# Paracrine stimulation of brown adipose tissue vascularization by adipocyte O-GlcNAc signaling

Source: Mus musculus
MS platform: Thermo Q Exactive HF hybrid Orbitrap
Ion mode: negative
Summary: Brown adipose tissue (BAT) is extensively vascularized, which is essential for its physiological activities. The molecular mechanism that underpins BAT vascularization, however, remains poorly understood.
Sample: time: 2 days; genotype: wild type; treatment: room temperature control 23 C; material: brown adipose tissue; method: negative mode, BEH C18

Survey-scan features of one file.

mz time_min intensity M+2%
130.992 14.53 7.7e4 -
75.009 14.57 2.9e5 -
145.051 14.60 1.4e4 -
88.988 14.61 1.3e5 -
101.024 14.62 9.5e4 -
88.988 14.63 9.1e4 -
161.046 14.63 8.5e4 -
113.024 14.63 2.4e4 -
145.051 14.64 1.4e4 -
88.988 14.67 9.6e4 -
146.961 14.68 7.9e4 -
88.988 14.72 1.0e5 -
124.040 14.72 6.3e4 -
130.087 14.75 8.1e4 -
161.046 14.77 8.2e4 -
179.056 14.77 1.6e4 -
146.966 14.79 2.6e5 -
101.024 14.79 9.3e4 -
130.992 14.79 7.6e4 -
161.046 14.81 8.0e4 -
101.024 14.84 9.8e4 -
161.046 14.84 7.9e4 -
124.040 14.85 6.4e4 -
112.986 14.86 6.7e4 -
161.046 14.87 8.3e4 -
130.992 14.87 7.9e4 -
88.988 14.88 1.0e5 -
75.009 14.90 2.4e5 -
146.966 14.92 2.7e5 -
130.992 14.93 8.0e4 -
126.905 14.96 1.6e5 -
145.051 14.96 1.3e4 -
